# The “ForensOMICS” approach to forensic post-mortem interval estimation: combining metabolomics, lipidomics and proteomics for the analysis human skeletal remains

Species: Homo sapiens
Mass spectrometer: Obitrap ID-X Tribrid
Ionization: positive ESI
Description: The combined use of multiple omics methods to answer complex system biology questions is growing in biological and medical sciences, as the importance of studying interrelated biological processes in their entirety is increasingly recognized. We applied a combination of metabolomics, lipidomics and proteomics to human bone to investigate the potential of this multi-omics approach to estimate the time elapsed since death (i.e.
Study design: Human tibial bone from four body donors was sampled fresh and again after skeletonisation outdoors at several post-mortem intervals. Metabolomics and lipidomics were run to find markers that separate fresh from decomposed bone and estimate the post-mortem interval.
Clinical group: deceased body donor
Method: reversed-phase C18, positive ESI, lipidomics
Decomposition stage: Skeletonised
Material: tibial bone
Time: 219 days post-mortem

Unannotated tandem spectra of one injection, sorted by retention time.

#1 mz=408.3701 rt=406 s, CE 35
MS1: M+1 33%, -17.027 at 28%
64.962(253)  80.948(317)  89.060(1000)  107.071(301)  110.005(273)
133.086(340)  158.907(260)  191.092(324)  195.123(799)  196.127(515)
212.089(358)  236.027(266)  278.210(266)  282.906(331)  294.263(266)
325.714(301)

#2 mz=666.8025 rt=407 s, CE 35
87.044(470)  89.060(1000)  133.086(681)  177.112(428)  255.910(341)
310.183(316)  450.381(276)  624.577(425)

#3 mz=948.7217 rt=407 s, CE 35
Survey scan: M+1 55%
100.914(171)  101.916(165)  107.106(156)  108.848(181)  111.843(177)
133.086(1000)  133.829(218)  144.172(289)  177.112(398)  218.990(315)
225.135(258)  283.176(379)  445.757(322)  893.066(388)  932.701(613)

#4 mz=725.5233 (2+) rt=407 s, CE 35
133.086(1000)  158.944(108)  173.455(461)  173.464(786)  177.112(684)
199.125(140)  221.139(358)  341.342(229)  353.218(100)  385.369(99)
429.423(99)  717.004(187)  725.522(235)  915.682(98)  1004.619(135)
1168.843(115)  1178.490(132)  1241.810(122)

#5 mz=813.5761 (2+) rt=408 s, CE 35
137.672(60)  156.984(71)  162.048(75)  171.519(69)  173.454(309)
173.463(1000)  177.063(72)  177.112(196)  181.069(68)  210.102(71)
221.139(108)  253.767(75)  375.552(96)  414.136(84)  1033.453(88)
1037.228(88)  1050.662(87)  1104.230(93)

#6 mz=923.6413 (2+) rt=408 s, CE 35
151.635(107)  173.459(1000)  177.112(187)  183.382(106)  187.120(115)
478.702(126)  905.951(177)  1212.038(148)  1422.702(167)  1478.072(157)

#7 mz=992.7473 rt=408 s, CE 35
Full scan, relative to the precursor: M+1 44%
107.038(223)  109.147(203)  133.086(1000)  139.993(294)  145.135(352)
171.199(347)  177.112(456)  274.835(460)  294.735(403)  418.275(402)
701.922(384)  829.898(401)  976.729(534)

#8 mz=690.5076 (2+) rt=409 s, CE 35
133.086(33)  173.464(33)  549.489(1000)

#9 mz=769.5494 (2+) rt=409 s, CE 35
133.086(1000)  173.456(360)  173.466(166)  177.112(543)  199.125(103)
221.139(350)  265.165(104)  283.176(108)  309.193(91)  341.342(176)
353.217(86)  385.368(101)  397.243(82)  761.535(125)  769.549(217)
916.568(80)  1125.825(92)  1301.943(90)

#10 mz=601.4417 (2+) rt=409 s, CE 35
117.091(137)  133.086(1000)  134.089(204)  147.347(128)  147.357(280)
147.367(112)  173.458(607)  177.112(309)  178.116(151)  199.125(113)
221.139(253)  243.152(135)  417.261(160)  539.524(129)  584.541(746)
584.597(370)  585.448(175)  1009.746(124)

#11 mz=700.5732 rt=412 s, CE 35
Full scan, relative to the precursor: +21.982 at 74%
89.060(120)  95.086(34)  133.087(97)  177.114(35)  208.208(121)
252.271(71)  264.271(1000)  282.282(80)  352.288(35)  502.504(130)
520.514(235)  682.569(202)  700.567(67)

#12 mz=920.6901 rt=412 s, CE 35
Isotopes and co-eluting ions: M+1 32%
133.086(1000)  266.985(643)  267.004(547)  290.190(564)  322.118(732)
442.151(660)  499.169(697)

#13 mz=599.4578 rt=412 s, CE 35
82.092(429)  89.060(1000)  108.060(423)  120.013(497)  133.086(885)
190.065(460)  262.874(455)  277.850(491)  312.254(580)  502.443(474)

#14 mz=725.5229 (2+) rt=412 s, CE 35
133.086(1000)  173.456(620)  173.466(353)  177.113(395)  199.125(168)
221.139(238)  243.152(100)  265.164(123)  341.342(157)  353.219(159)
376.694(81)  717.013(95)  725.520(188)  862.248(91)  1168.864(96)
1212.880(100)  1256.908(91)  1257.911(119)

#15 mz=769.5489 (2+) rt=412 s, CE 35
131.070(98)  133.086(775)  161.117(86)  173.461(1000)  175.096(76)
177.112(504)  210.258(77)  221.139(289)  222.141(73)  265.164(137)
293.527(72)  341.342(106)  353.218(142)  761.539(166)  769.549(193)
960.594(127)  1180.735(92)  1205.939(85)

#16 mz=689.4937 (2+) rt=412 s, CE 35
133.086(118)  173.458(113)  177.112(40)  549.489(1000)  575.504(57)

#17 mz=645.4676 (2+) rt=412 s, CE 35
117.091(112)  133.086(1000)  134.089(165)  173.386(85)  173.455(384)
173.465(476)  177.112(492)  221.139(217)  237.121(97)  332.933(88)
339.028(101)  347.432(98)  358.341(104)  461.285(190)  480.647(110)
553.325(99)  784.495(103)  1247.142(116)

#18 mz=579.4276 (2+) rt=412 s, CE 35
133.086(1000)  147.346(173)  147.355(505)  147.365(286)  147.385(177)
173.456(662)  173.465(474)  177.112(248)  199.125(176)  221.139(272)
222.299(186)  433.028(189)  450.782(184)  545.500(195)  588.256(247)
648.808(185)  649.547(194)  724.437(184)

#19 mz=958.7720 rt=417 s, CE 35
100.858(16)  140.824(22)  143.957(22)  157.087(24)  194.844(27)
233.289(24)  267.325(29)  364.814(33)  414.204(25)  691.178(29)
779.177(31)  958.772(1000)

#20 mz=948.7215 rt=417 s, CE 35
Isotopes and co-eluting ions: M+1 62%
133.086(1000)  140.975(319)  142.119(372)  144.065(349)  164.984(388)
177.112(749)  197.144(368)  211.106(378)  587.190(410)  590.524(411)
692.074(454)  701.386(413)  885.693(425)  890.771(389)  929.660(439)
932.700(790)

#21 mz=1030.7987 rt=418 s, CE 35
125.086(677)  152.122(641)  192.770(885)  269.307(886)  615.869(1000)

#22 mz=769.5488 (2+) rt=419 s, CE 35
131.070(109)  133.086(1000)  173.453(111)  173.463(772)  177.112(530)
221.139(272)  243.152(107)  265.165(122)  385.370(108)  397.243(96)
580.539(131)  761.532(121)  769.548(322)  960.601(86)  1092.671(95)
1168.857(89)  1257.906(112)  1300.938(99)

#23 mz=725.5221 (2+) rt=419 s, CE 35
133.086(518)  147.333(125)  147.342(127)  147.353(192)  147.362(352)
147.372(174)  173.459(1000)  177.112(234)  195.476(125)  225.659(132)
264.269(435)  456.957(143)  539.811(146)  546.524(153)  708.578(150)
805.939(139)  880.332(137)  1161.034(147)

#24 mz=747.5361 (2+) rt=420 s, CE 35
133.086(1000)  134.089(158)  173.455(410)  173.464(700)  177.113(508)
178.116(113)  184.074(526)  202.134(128)  221.138(126)  236.150(116)
276.698(138)  529.001(107)  731.546(249)  740.025(186)  749.037(282)
749.534(162)  1281.655(121)  1293.686(124)

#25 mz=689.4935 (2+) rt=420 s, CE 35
133.086(326)  134.090(69)  173.459(363)  177.112(154)  217.330(41)
392.820(46)  393.289(48)  534.126(41)  549.489(1000)  550.492(156)
573.812(54)  575.504(191)  642.572(45)  673.500(63)  681.986(44)
767.468(50)  859.549(51)  924.406(48)

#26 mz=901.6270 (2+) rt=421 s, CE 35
145.960(214)  147.342(321)  147.352(439)  147.362(840)  147.372(244)
147.381(306)  147.409(185)  173.455(707)  173.464(1000)  237.946(228)
258.945(304)  328.500(272)  331.921(278)  442.798(310)

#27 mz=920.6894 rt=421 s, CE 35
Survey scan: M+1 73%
111.863(331)  121.131(277)  133.086(1000)  173.134(425)  178.887(446)
185.093(359)  186.007(373)  257.788(453)  268.827(517)  468.501(643)
889.883(494)

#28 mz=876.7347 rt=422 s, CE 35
100.996(166)  125.937(193)  133.086(1000)  160.198(210)  177.113(484)
294.316(266)  312.326(281)  329.340(227)  357.336(264)  450.983(221)
480.094(282)  543.103(248)  695.727(233)  760.754(385)  778.766(485)
859.639(253)

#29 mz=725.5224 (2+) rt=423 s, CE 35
133.086(1000)  146.094(108)  173.454(307)  173.464(823)  177.112(546)
199.126(169)  221.139(283)  265.165(126)  309.192(108)  341.342(148)
397.246(111)  432.956(97)  436.398(95)  717.510(140)  725.519(135)
943.563(97)  1168.853(124)  1169.859(102)

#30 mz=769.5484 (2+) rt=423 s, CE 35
133.086(996)  155.099(135)  173.456(1000)  173.465(861)  177.112(444)
221.139(217)  297.276(132)  336.712(136)  341.342(171)  353.219(131)
397.248(162)  647.203(127)  761.537(180)  769.544(183)  786.254(136)
927.873(142)  1039.032(133)  1265.100(142)

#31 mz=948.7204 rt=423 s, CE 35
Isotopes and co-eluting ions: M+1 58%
99.870(160)  111.018(191)  133.086(1000)  177.112(562)  197.982(264)
415.133(265)  453.471(295)  585.201(288)  760.169(319)  932.703(447)

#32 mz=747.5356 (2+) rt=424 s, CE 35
133.086(808)  134.089(169)  173.460(1000)  177.113(341)  178.115(157)
184.073(213)  221.138(165)  221.641(133)  302.215(108)  353.218(143)
391.739(115)  431.128(114)  462.318(109)  549.339(146)  679.494(114)
731.542(231)  787.140(112)  1347.679(114)

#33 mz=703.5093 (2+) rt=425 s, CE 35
133.086(39)  173.458(139)  184.073(42)  563.504(74)  564.508(1000)
705.516(74)

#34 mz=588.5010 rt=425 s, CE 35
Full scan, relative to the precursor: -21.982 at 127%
138.948(27)  176.227(28)  207.926(25)  242.848(27)  308.740(30)
346.275(30)  532.001(28)  537.723(27)  570.489(77)  588.505(1000)

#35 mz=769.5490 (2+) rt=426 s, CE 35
133.086(1000)  161.117(100)  173.458(818)  175.097(131)  177.112(454)
184.073(96)  199.126(110)  221.139(382)  229.652(123)  309.193(123)
341.342(208)  385.369(103)  761.532(144)  769.543(95)  960.594(140)
1004.609(108)  1168.852(98)  1257.912(111)

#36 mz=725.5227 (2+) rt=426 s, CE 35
133.086(581)  164.009(113)  173.459(1000)  177.112(201)  221.138(138)
222.671(88)  239.282(85)  242.729(98)  263.487(94)  264.269(345)
341.343(109)  472.189(92)  708.588(129)  727.509(108)  853.135(116)
877.884(100)  1005.632(110)  1034.272(99)

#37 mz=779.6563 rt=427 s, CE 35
130.087(47)  254.284(55)  278.285(106)  306.316(375)  308.333(75)
324.327(44)  338.306(43)  365.355(55)  366.339(261)  369.349(142)
411.358(72)  577.532(1000)  595.543(323)  601.533(125)  619.542(347)
637.553(150)  737.642(260)  779.657(56)

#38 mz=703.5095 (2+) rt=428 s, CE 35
133.086(83)  173.462(115)  563.504(1000)

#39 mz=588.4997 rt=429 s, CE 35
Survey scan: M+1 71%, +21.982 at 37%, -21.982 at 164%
89.060(28)  95.085(28)  98.012(16)  118.856(16)  146.981(17)
182.191(19)  247.042(17)  250.832(17)  348.887(17)  489.003(20)
570.492(45)  588.503(1000)

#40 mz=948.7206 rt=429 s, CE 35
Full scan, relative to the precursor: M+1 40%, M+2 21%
107.148(282)  108.005(300)  117.091(342)  133.086(1000)  177.112(501)
198.905(449)  356.366(488)  691.197(463)  932.696(527)

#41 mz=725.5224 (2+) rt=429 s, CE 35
133.086(1000)  173.455(403)  173.465(372)  177.112(509)  199.126(159)
221.139(286)  236.150(138)  237.091(103)  243.152(95)  265.165(129)
283.175(112)  341.342(150)  487.383(134)  717.010(113)  717.509(107)
725.520(145)  916.569(88)  1212.879(106)

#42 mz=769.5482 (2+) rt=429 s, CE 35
133.086(1000)  173.458(781)  177.112(496)  184.074(163)  199.126(170)
221.139(199)  243.153(86)  265.165(93)  283.174(93)  309.192(82)
341.343(215)  353.217(78)  385.368(126)  761.538(82)  769.550(182)
1048.646(80)  1212.884(86)  1300.930(106)

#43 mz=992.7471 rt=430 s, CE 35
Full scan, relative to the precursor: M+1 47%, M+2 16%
104.001(255)  110.989(282)  119.125(279)  119.909(307)  131.071(376)
133.086(1000)  165.111(373)  177.112(833)  200.980(374)  294.211(415)
504.840(369)  524.393(439)  828.777(466)  976.722(903)

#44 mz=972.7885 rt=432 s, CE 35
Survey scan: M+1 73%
99.044(8)  108.086(18)  108.090(21)  111.044(19)  115.076(16)
123.982(10)  135.155(10)  143.070(26)  155.129(8)  167.820(10)
284.990(10)  446.208(10)  485.497(11)  492.047(10)  638.625(22)
687.553(11)  972.788(1000)

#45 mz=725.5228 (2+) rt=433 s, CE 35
133.086(1000)  134.089(108)  135.117(105)  147.044(108)  173.462(887)
177.112(451)  199.126(102)  221.139(252)  221.640(146)  237.092(974)
237.153(135)  251.107(145)  267.102(583)  278.284(106)  341.343(169)
353.219(123)  473.367(144)  1169.847(136)

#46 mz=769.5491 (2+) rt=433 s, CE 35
133.086(1000)  147.343(172)  147.353(286)  147.362(433)  147.371(182)
147.381(155)  173.458(963)  177.112(584)  178.116(170)  197.253(145)
214.285(141)  225.905(149)  385.492(143)  398.384(159)  703.473(264)
771.604(236)  1048.130(164)  1464.061(188)

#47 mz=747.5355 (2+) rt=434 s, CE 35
133.086(739)  134.090(186)  165.091(151)  173.455(604)  173.464(1000)
177.112(336)  178.115(119)  184.074(343)  221.138(242)  222.923(91)
409.671(91)  461.191(104)  519.587(99)  559.621(103)  731.545(176)
749.587(150)  824.836(133)  1421.546(104)

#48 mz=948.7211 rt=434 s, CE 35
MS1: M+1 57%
96.887(288)  133.086(1000)  134.089(418)  177.113(679)  185.784(370)
188.869(386)  240.034(487)  311.334(383)  379.169(476)  446.001(408)
450.691(479)  472.415(455)  504.567(410)  932.696(613)

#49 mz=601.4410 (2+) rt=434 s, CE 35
117.091(98)  133.086(1000)  134.089(102)  147.339(83)  147.349(95)
147.359(233)  147.369(96)  147.378(85)  173.457(396)  173.467(87)
177.112(358)  199.126(110)  221.139(150)  417.261(122)  539.525(92)
557.535(94)  585.450(171)  929.385(86)

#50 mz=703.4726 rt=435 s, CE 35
83.086(33)  85.102(138)  87.045(196)  89.060(1000)  90.064(40)
117.092(95)  124.081(35)  131.071(53)  133.087(663)  155.100(36)
177.114(314)  184.074(40)  199.127(77)  221.140(120)  341.344(42)
353.220(53)  686.522(87)  703.477(314)

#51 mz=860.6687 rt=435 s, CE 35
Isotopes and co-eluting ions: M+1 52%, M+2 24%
94.017(111)  97.923(139)  120.925(153)  127.163(205)  133.086(839)
137.049(188)  148.052(226)  177.112(391)  184.074(1000)  259.068(257)
324.303(233)  325.242(208)  385.922(244)  429.212(244)  649.412(260)
844.646(501)

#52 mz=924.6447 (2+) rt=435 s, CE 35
151.372(111)  155.440(133)  159.025(145)  171.885(131)  173.455(625)
173.464(1000)  186.604(155)  236.788(144)  279.804(135)  311.313(141)
383.283(203)  408.553(165)  741.656(188)  776.979(190)

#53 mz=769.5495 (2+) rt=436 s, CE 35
131.070(103)  133.086(1000)  173.456(650)  173.466(345)  175.097(91)
177.113(537)  199.126(177)  221.139(316)  283.175(83)  293.912(79)
341.343(169)  356.296(103)  385.369(183)  761.534(89)  769.549(135)
961.598(105)  1005.630(88)  1169.858(103)

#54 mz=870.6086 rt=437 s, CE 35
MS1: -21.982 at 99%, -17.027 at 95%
95.085(46)  593.496(36)  593.552(1000)

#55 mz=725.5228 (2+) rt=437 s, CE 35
133.086(1000)  147.355(397)  147.366(205)  173.459(866)  177.113(445)
221.139(447)  236.150(896)  237.153(428)  238.155(259)  385.369(193)
473.370(691)  474.371(552)  488.391(183)  489.403(195)  490.403(254)
593.179(171)  727.031(188)  727.617(474)

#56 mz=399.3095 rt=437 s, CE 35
71.086(163)  126.069(89)  141.014(104)  208.779(99)  307.883(103)
399.310(1000)

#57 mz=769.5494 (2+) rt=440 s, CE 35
133.086(1000)  147.363(135)  173.456(157)  173.465(145)  177.112(500)
199.126(135)  221.139(259)  243.152(91)  283.177(102)  341.343(139)
353.218(105)  385.370(100)  580.538(89)  761.536(121)  769.549(175)
916.571(90)  1344.950(111)  1389.979(97)

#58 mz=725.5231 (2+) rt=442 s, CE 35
131.071(179)  133.086(845)  134.090(206)  173.456(1000)  173.466(553)
177.112(504)  221.139(223)  320.662(147)  360.710(131)  471.388(159)
473.368(169)  533.182(140)  727.620(330)  961.598(141)  1037.778(136)
1176.046(141)  1214.879(169)  1307.257(131)

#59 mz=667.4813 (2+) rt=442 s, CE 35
133.086(548)  147.338(111)  147.347(195)  147.356(383)  147.367(188)
147.377(135)  147.386(132)  161.118(158)  173.461(1000)  177.113(254)
214.519(120)  253.046(119)  503.686(148)  509.413(123)  634.816(140)
669.430(144)  1016.472(138)  1222.100(164)

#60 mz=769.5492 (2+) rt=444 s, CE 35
133.086(889)  173.458(1000)  173.467(172)  175.097(89)  177.113(394)
199.126(125)  221.139(171)  229.651(88)  341.343(160)  385.369(141)
397.244(98)  474.867(89)  757.915(101)  761.033(148)  769.549(218)
941.461(90)  1168.861(120)  1487.788(96)
